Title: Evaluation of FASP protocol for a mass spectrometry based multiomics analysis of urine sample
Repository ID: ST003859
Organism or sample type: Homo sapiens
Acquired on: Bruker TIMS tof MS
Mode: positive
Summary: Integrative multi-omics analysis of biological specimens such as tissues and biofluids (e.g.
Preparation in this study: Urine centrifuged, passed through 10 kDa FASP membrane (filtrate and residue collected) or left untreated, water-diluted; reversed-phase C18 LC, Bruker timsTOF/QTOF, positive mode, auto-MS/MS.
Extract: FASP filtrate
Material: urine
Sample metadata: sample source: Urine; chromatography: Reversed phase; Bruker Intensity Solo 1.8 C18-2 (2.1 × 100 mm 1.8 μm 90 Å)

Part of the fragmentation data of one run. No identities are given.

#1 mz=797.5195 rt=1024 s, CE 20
m/z | I(rel)
:--- | :---
43.054 | 32
71.073 | 37
80.186 | 36
146.978 | 93
162.956 | 34
184.071 | 999
185.076 | 74
467.251 | 31
575.494 | 37
623.494 | 50
758.562 | 36
780.537 | 127
781.545 | 109
782.555 | 74
783.547 | 35
786.591 | 60
795.602 | 41
797.519 | 99

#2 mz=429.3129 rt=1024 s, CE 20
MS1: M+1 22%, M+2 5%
m/z | I(rel)
:--- | :---
57.070 | 78
90.974 | 99
95.083 | 37
156.977 | 57
159.113 | 72
241.067 | 13
247.288 | 13
250.248 | 34
263.806 | 13
301.705 | 13
310.097 | 13
320.187 | 37
327.219 | 13
336.319 | 43
355.393 | 13
359.333 | 13
429.313 | 999

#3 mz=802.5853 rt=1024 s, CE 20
m/z | I(rel)
:--- | :---
135.116 | 49
146.980 | 75
184.071 | 999
185.075 | 49
575.499 | 51
621.478 | 56
622.476 | 78
623.487 | 103
641.505 | 42
685.517 | 48
741.453 | 45
765.486 | 42
781.550 | 60
784.571 | 484
785.578 | 121
800.531 | 73
800.659 | 78
802.585 | 61

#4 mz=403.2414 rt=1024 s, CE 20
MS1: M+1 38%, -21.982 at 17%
m/z | I(rel)
:--- | :---
184.074 | 359
217.029 | 253
219.239 | 51
220.208 | 51
283.129 | 135
295.261 | 51
343.131 | 90
347.866 | 51
388.785 | 135
398.236 | 51
403.241 | 999

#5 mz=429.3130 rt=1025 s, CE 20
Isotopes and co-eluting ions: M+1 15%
m/z | I(rel)
:--- | :---
121.062 | 61
166.102 | 40
167.110 | 9
227.077 | 14
235.046 | 9
248.243 | 9
255.798 | 9
266.080 | 9
285.242 | 17
297.280 | 29
300.295 | 9
306.986 | 9
309.282 | 38
310.274 | 9
319.188 | 48
383.329 | 35
387.884 | 9
429.313 | 999

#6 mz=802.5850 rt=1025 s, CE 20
m/z | I(rel)
:--- | :---
136.048 | 30
146.980 | 185
173.236 | 28
184.070 | 999
185.074 | 139
186.074 | 49
524.370 | 36
601.511 | 42
621.473 | 30
622.479 | 29
623.492 | 57
626.576 | 28
745.475 | 36
780.542 | 39
781.549 | 40
784.572 | 235
785.580 | 89
798.497 | 30

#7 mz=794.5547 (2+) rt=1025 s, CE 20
m/z | I(rel)
:--- | :---
57.068 | 94
86.094 | 111
109.099 | 83
146.980 | 758
184.071 | 999
597.478 | 113
598.479 | 131
623.488 | 179
780.538 | 445
781.543 | 220
782.554 | 221
796.514 | 206
796.603 | 95
797.526 | 91
806.556 | 388
807.552 | 91
808.571 | 360
809.575 | 204

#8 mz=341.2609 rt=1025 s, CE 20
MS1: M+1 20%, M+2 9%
m/z | I(rel)
:--- | :---
57.032 | 146
72.963 | 22
117.942 | 22
145.047 | 110
147.064 | 78
171.139 | 63
341.261 | 999

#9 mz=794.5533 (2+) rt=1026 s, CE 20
m/z | I(rel)
:--- | :---
124.999 | 95
146.980 | 818
184.071 | 999
575.495 | 152
597.475 | 214
598.481 | 122
601.510 | 111
780.539 | 742
781.541 | 304
782.550 | 266
784.577 | 146
794.561 | 103
796.515 | 255
796.573 | 152
806.556 | 361
807.558 | 181
808.572 | 358
809.575 | 153

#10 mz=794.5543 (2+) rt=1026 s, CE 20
m/z | I(rel)
:--- | :---
86.095 | 141
146.980 | 513
184.071 | 999
575.494 | 125
576.500 | 94
597.484 | 99
749.485 | 105
780.541 | 598
781.546 | 240
782.557 | 165
792.572 | 132
794.560 | 97
796.512 | 264
796.605 | 161
806.556 | 242
807.561 | 160
808.570 | 289
809.573 | 186

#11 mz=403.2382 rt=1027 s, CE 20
m/z | I(rel)
:--- | :---
173.035 | 103
184.069 | 215
185.055 | 130
202.998 | 71
217.275 | 24
259.172 | 109
265.271 | 95
296.002 | 24
327.262 | 92
403.241 | 999

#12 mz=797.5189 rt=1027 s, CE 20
m/z | I(rel)
:--- | :---
40.960 | 42
146.980 | 155
162.955 | 67
184.071 | 999
185.073 | 44
601.506 | 40
625.511 | 34
749.491 | 42
758.579 | 38
780.542 | 61
781.547 | 43
782.555 | 45
783.566 | 37
784.571 | 49
785.573 | 67
786.592 | 43
795.591 | 39
797.523 | 87

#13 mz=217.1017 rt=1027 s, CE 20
m/z | I(rel)
:--- | :---
57.993 | 290
88.907 | 290
125.129 | 290
127.106 | 290
154.907 | 290
214.982 | 290
217.103 | 999

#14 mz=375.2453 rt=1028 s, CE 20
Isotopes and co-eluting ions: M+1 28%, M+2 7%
m/z | I(rel)
:--- | :---
40.961 | 48
51.022 | 53
67.924 | 9
85.110 | 45
184.075 | 45
249.123 | 54
303.227 | 9
309.198 | 26
315.238 | 9
351.148 | 9
375.245 | 999

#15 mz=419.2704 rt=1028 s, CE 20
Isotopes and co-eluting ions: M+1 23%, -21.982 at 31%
m/z | I(rel)
:--- | :---
60.081 | 55
98.982 | 61
105.997 | 11
108.050 | 11
148.924 | 24
149.023 | 63
155.008 | 43
160.074 | 51
184.070 | 43
205.109 | 30
213.070 | 57
217.924 | 11
240.085 | 11
272.165 | 11
390.091 | 11
391.844 | 11
419.270 | 999

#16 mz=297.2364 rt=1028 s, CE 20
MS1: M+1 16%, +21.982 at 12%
m/z | I(rel)
:--- | :---
55.011 | 152
61.933 | 152
74.096 | 898
99.045 | 152
162.818 | 152
179.018 | 152
204.261 | 152
297.236 | 999

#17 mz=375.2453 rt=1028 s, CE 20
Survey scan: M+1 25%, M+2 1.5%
m/z | I(rel)
:--- | :---
89.938 | 8
99.948 | 8
104.872 | 8
123.148 | 9
141.097 | 8
200.985 | 35
235.895 | 8
296.123 | 28
298.229 | 8
312.665 | 8
330.165 | 40
355.014 | 8
375.245 | 999

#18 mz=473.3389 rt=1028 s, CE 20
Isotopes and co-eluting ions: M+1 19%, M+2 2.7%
m/z | I(rel)
:--- | :---
53.893 | 9
81.053 | 9
88.029 | 9
106.021 | 9
128.998 | 64
166.142 | 9
198.196 | 9
241.079 | 9
270.974 | 44
271.020 | 35
329.367 | 27
360.412 | 9
389.933 | 12
473.338 | 999

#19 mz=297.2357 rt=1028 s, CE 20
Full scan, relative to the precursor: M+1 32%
m/z | I(rel)
:--- | :---
97.063 | 671
99.078 | 614
104.907 | 128
121.029 | 128
154.090 | 128
190.997 | 314
297.238 | 999

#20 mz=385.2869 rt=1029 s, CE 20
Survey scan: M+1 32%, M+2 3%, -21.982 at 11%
m/z | I(rel)
:--- | :---
79.052 | 63
81.070 | 34
85.070 | 7
114.087 | 34
164.806 | 7
183.986 | 8
184.070 | 41
238.810 | 7
264.268 | 66
340.353 | 59
343.267 | 7
385.287 | 999

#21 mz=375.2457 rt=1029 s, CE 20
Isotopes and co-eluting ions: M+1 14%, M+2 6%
m/z | I(rel)
:--- | :---
43.055 | 105
46.948 | 11
52.910 | 11
67.974 | 11
114.133 | 11
156.012 | 53
211.034 | 42
225.096 | 11
232.278 | 11
249.103 | 28
264.267 | 38
296.131 | 38
310.872 | 11
357.294 | 31
375.246 | 999

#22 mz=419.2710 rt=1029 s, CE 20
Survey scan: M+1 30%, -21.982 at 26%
m/z | I(rel)
:--- | :---
110.063 | 16
143.832 | 16
155.006 | 103
156.978 | 98
157.059 | 45
172.110 | 72
173.998 | 16
174.015 | 80
185.077 | 63
188.035 | 18
191.035 | 54
203.098 | 89
303.151 | 58
307.121 | 118
332.170 | 53
339.243 | 38
417.711 | 38
419.271 | 999

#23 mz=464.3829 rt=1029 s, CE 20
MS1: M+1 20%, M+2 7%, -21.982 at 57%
m/z | I(rel)
:--- | :---
60.038 | 13
72.088 | 91
104.914 | 13
132.032 | 13
142.903 | 13
154.109 | 13
162.049 | 13
207.031 | 65
208.029 | 97
223.058 | 49
225.041 | 78
227.095 | 13
281.050 | 71
281.200 | 13
299.061 | 69
387.075 | 90
405.086 | 38
464.383 | 999

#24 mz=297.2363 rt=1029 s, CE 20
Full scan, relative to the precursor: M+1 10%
m/z | I(rel)
:--- | :---
73.045 | 526
83.032 | 118
128.873 | 118
149.090 | 118
182.789 | 131
229.039 | 618
240.163 | 118
246.202 | 118
269.003 | 329
297.235 | 999

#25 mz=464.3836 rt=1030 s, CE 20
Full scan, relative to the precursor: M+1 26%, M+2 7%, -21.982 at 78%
m/z | I(rel)
:--- | :---
45.035 | 81
111.041 | 81
136.182 | 15
149.105 | 15
183.065 | 63
208.179 | 15
220.157 | 15
223.061 | 55
231.936 | 70
281.049 | 53
285.007 | 35
291.090 | 15
357.058 | 37
387.079 | 73
405.084 | 32
418.022 | 41
462.846 | 17
464.382 | 999

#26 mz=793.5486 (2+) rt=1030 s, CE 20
m/z | I(rel)
:--- | :---
146.980 | 956
184.069 | 585
239.233 | 148
575.496 | 216
597.475 | 227
623.493 | 175
625.509 | 252
626.510 | 114
780.541 | 999
781.545 | 315
782.553 | 280
784.584 | 119
796.513 | 165
796.571 | 124
806.553 | 358
807.561 | 163
808.569 | 337
809.576 | 188

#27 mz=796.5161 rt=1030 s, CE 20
m/z | I(rel)
:--- | :---
71.085 | 49
124.999 | 83
146.980 | 422
162.954 | 81
184.071 | 999
575.495 | 65
597.482 | 58
604.524 | 67
758.562 | 48
759.564 | 53
780.543 | 272
781.541 | 192
782.550 | 120
783.561 | 52
784.576 | 91
785.582 | 55
786.587 | 87
796.515 | 173

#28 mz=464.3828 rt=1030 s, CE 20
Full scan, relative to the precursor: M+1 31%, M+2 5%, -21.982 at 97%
m/z | I(rel)
:--- | :---
45.033 | 165
60.892 | 17
116.958 | 17
225.043 | 53
299.055 | 66
300.905 | 17
307.374 | 17
338.808 | 17
371.306 | 17
379.189 | 17
392.174 | 78
415.968 | 17
418.263 | 44
438.979 | 108
464.383 | 999

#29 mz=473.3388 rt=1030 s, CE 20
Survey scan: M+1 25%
m/z | I(rel)
:--- | :---
56.068 | 21
118.103 | 21
119.085 | 94
137.875 | 21
159.818 | 21
220.978 | 21
301.205 | 63
308.289 | 77
330.205 | 89
331.809 | 21
344.946 | 21
349.256 | 21
362.899 | 21
375.187 | 21
399.168 | 49
473.338 | 999

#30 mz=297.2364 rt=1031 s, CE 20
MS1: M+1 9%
m/z | I(rel)
:--- | :---
50.953 | 209
91.989 | 209
112.954 | 209
162.996 | 441
185.025 | 209
217.182 | 209
248.986 | 674
266.737 | 209
292.967 | 209
297.239 | 999

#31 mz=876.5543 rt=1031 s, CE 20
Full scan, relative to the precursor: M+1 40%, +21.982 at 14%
m/z | I(rel)
:--- | :---
124.997 | 245
146.980 | 352
147.982 | 260
184.069 | 306
272.993 | 270
570.306 | 245
623.499 | 922
624.498 | 423
626.512 | 362
747.482 | 382
775.091 | 275
806.557 | 525
807.554 | 622
808.568 | 489
809.573 | 566
836.654 | 336
874.541 | 999
876.558 | 591

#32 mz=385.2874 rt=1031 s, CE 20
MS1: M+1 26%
m/z | I(rel)
:--- | :---
57.069 | 42
77.890 | 7
106.919 | 7
124.998 | 61
153.067 | 20
154.156 | 7
184.071 | 82
219.802 | 7
236.232 | 65
237.234 | 17
262.707 | 7
263.254 | 20
264.266 | 110
269.785 | 7
275.061 | 7
324.325 | 16
340.350 | 13
385.287 | 999

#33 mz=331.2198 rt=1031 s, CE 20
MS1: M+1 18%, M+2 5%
m/z | I(rel)
:--- | :---
57.069 | 999
58.079 | 107
152.984 | 107
159.099 | 464
194.124 | 619
293.783 | 107
313.266 | 476
328.884 | 107
331.221 | 595

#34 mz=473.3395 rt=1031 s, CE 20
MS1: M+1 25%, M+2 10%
m/z | I(rel)
:--- | :---
60.923 | 40
101.007 | 40
104.885 | 40
124.998 | 195
133.085 | 164
170.032 | 40
183.947 | 40
228.170 | 164
303.255 | 40
312.343 | 40
328.975 | 40
337.219 | 40
339.216 | 199
355.748 | 40
363.708 | 40
365.034 | 40
365.298 | 40
473.336 | 999

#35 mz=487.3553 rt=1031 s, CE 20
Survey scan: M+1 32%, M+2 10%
m/z | I(rel)
:--- | :---
45.033 | 164
120.851 | 31
174.986 | 31
183.061 | 133
212.189 | 31
224.233 | 126
248.206 | 112
262.890 | 31
265.004 | 105
269.785 | 31
286.781 | 31
305.155 | 220
337.260 | 115
368.960 | 31
373.442 | 31
418.768 | 31
431.686 | 31
487.356 | 999

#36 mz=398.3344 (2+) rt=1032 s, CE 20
m/z | I(rel)
:--- | :---
43.053 | 180
45.033 | 251
60.080 | 111
61.039 | 44
73.027 | 115
81.070 | 55
121.064 | 127
139.078 | 127
165.084 | 40
184.071 | 999
207.214 | 107
263.254 | 87
264.266 | 275
291.218 | 135
308.220 | 107
319.192 | 47
400.170 | 71
400.312 | 122

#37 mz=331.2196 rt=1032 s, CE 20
m/z | I(rel)
:--- | :---
166.067 | 999
315.752 | 999
315.881 | 999

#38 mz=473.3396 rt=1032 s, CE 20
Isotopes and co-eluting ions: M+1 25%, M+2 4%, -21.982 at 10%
m/z | I(rel)
:--- | :---
172.110 | 126
180.214 | 31
191.179 | 31
197.224 | 31
321.137 | 31
354.067 | 31
364.271 | 31
408.790 | 133
459.904 | 31
473.337 | 999

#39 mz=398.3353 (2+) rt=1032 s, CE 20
m/z | I(rel)
:--- | :---
45.033 | 213
46.064 | 186
53.040 | 119
57.069 | 276
57.074 | 197
60.043 | 225
60.080 | 233
61.038 | 166
72.088 | 166
85.106 | 162
125.000 | 174
177.111 | 221
184.070 | 999
224.097 | 154
262.250 | 241
264.263 | 205
358.151 | 134
400.305 | 498

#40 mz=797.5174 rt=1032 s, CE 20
m/z | I(rel)
:--- | :---
86.095 | 86
98.981 | 35
146.980 | 264
162.953 | 33
184.071 | 999
195.000 | 66
597.475 | 51
625.508 | 47
626.518 | 34
758.562 | 41
780.541 | 105
781.547 | 67
782.565 | 34
783.554 | 60
784.566 | 72
786.589 | 40
795.600 | 92
797.513 | 132

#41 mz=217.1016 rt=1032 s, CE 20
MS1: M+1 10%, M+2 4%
m/z | I(rel)
:--- | :---
42.997 | 999
81.073 | 999
155.157 | 999
170.986 | 999
190.940 | 999
195.181 | 999

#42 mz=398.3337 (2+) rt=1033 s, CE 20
m/z | I(rel)
:--- | :---
41.038 | 283
43.055 | 459
45.033 | 808
55.055 | 293
57.071 | 217
60.081 | 257
72.087 | 444
86.095 | 267
103.053 | 212
121.062 | 399
124.997 | 222
184.070 | 999
262.251 | 192
291.224 | 207
309.284 | 151
400.307 | 338
401.187 | 232
478.326 | 141

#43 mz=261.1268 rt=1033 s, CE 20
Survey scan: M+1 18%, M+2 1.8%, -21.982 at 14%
m/z | I(rel)
:--- | :---
53.913 | 42
65.957 | 42
67.053 | 196
72.912 | 42
117.117 | 42
157.188 | 42
196.236 | 42
198.777 | 42
207.112 | 177
261.128 | 999

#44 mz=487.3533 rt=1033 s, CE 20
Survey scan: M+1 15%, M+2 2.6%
m/z | I(rel)
:--- | :---
46.065 | 581
75.982 | 25
99.079 | 111
121.055 | 25
143.001 | 25
208.129 | 25
216.923 | 136
277.127 | 58
308.240 | 25
352.153 | 25
373.806 | 25
391.073 | 25
398.220 | 58
487.355 | 999

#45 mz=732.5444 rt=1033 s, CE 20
m/z | I(rel)
:--- | :---
55.017 | 38
60.081 | 36
87.098 | 56
184.037 | 38
184.070 | 999
185.073 | 132
186.072 | 25
223.091 | 41
324.894 | 34
339.288 | 29
369.355 | 29
479.331 | 38
663.452 | 27
732.542 | 141

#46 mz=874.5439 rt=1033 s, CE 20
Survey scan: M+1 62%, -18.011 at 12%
m/z | I(rel)
:--- | :---
131.082 | 247
146.980 | 262
184.071 | 500
525.281 | 262
575.491 | 277
597.482 | 237
601.513 | 252
603.522 | 297
621.472 | 336
623.490 | 500
624.499 | 618
625.507 | 213
759.560 | 267
804.540 | 336
806.554 | 999
807.565 | 376
808.571 | 336
874.544 | 554

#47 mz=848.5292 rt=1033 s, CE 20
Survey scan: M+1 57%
m/z | I(rel)
:--- | :---
146.979 | 462
184.071 | 602
575.494 | 198
577.512 | 173
597.477 | 417
598.480 | 228
599.488 | 394
665.504 | 545
666.508 | 244
666.575 | 211
721.467 | 324
722.467 | 233
723.487 | 173
780.508 | 206
780.543 | 796
781.541 | 351
846.627 | 718
848.526 | 999

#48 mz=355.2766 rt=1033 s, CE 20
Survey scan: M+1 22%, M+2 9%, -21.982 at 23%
m/z | I(rel)
:--- | :---
58.065 | 264
74.876 | 47
106.890 | 47
160.070 | 47
167.809 | 47
175.906 | 47
184.068 | 248
246.796 | 52
261.731 | 98
262.090 | 62
307.253 | 129
348.881 | 47
355.277 | 999

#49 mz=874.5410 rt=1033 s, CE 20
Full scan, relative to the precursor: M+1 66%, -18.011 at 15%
m/z | I(rel)
:--- | :---
146.981 | 999
162.952 | 257
163.147 | 205
184.070 | 364
393.203 | 229
601.514 | 383
623.495 | 710
625.510 | 369
690.507 | 215
747.484 | 308
748.498 | 285
749.498 | 257
750.503 | 364
806.561 | 556
807.556 | 411
808.570 | 565
809.579 | 266
874.541 | 434

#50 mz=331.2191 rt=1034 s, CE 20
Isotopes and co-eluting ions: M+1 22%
m/z | I(rel)
:--- | :---
55.926 | 184
111.079 | 999
204.007 | 184
247.070 | 184
272.080 | 469
326.676 | 184
331.220 | 979

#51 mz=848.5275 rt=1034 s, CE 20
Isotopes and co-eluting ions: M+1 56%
m/z | I(rel)
:--- | :---
146.980 | 268
184.069 | 437
299.187 | 150
466.232 | 172
575.494 | 496
597.477 | 808
598.482 | 196
599.490 | 309
665.499 | 211
666.506 | 209
667.516 | 292
668.532 | 162
723.486 | 174
780.537 | 999
781.543 | 179
782.558 | 194
846.626 | 557
848.524 | 393

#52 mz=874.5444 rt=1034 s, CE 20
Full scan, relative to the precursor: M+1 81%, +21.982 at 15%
m/z | I(rel)
:--- | :---
146.980 | 697
163.151 | 206
184.071 | 592
247.239 | 248
623.490 | 642
624.493 | 264
625.505 | 567
626.505 | 243
747.485 | 264
759.557 | 210
760.567 | 214
777.581 | 281
780.543 | 306
806.555 | 999
807.562 | 583
808.570 | 420
809.574 | 206
874.545 | 487

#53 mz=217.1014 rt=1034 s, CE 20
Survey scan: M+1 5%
m/z | I(rel)
:--- | :---
53.038 | 999
54.904 | 152
72.947 | 152
81.017 | 152
124.065 | 152
143.904 | 152

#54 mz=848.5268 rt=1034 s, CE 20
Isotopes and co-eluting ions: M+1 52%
m/z | I(rel)
:--- | :---
57.070 | 148
122.104 | 145
146.979 | 809
184.071 | 999
270.890 | 219
575.497 | 497
597.478 | 769
598.478 | 455
599.498 | 190
665.506 | 373
666.569 | 206
699.634 | 145
721.472 | 262
780.541 | 542
781.542 | 568
782.552 | 415
846.625 | 698
848.530 | 534

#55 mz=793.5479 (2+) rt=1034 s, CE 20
m/z | I(rel)
:--- | :---
146.980 | 570
184.071 | 999
575.495 | 126
597.477 | 221
612.553 | 84
623.496 | 223
626.514 | 109
721.463 | 134
780.539 | 624
781.542 | 163
782.552 | 151
783.563 | 111
795.591 | 112
796.511 | 326
806.558 | 396
807.563 | 221
808.572 | 259
809.575 | 141

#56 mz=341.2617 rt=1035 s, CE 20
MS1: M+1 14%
m/z | I(rel)
:--- | :---
55.017 | 54
73.082 | 33
117.840 | 8
170.020 | 8
184.072 | 55
207.237 | 8
293.977 | 8
301.304 | 8
333.736 | 8
338.808 | 8
341.262 | 999

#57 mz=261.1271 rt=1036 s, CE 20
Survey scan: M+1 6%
m/z | I(rel)
:--- | :---
55.952 | 62
124.921 | 62
148.848 | 62
167.175 | 62
190.085 | 62
221.278 | 62
261.126 | 999

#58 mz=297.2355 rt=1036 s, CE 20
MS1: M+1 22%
m/z | I(rel)
:--- | :---
44.990 | 63
74.931 | 41
154.934 | 41
167.173 | 41
182.891 | 149
190.988 | 41
249.880 | 41
297.237 | 999

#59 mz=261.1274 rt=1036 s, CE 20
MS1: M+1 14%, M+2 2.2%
m/z | I(rel)
:--- | :---
65.947 | 101
173.174 | 101
198.053 | 101
242.116 | 281
261.129 | 999

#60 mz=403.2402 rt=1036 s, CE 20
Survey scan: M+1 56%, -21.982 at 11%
m/z | I(rel)
:--- | :---
44.050 | 355
60.994 | 74
82.016 | 74
93.068 | 363
128.987 | 74
129.989 | 388
184.073 | 215
194.063 | 74
199.256 | 74
246.147 | 74
261.811 | 74
283.259 | 248
403.241 | 999
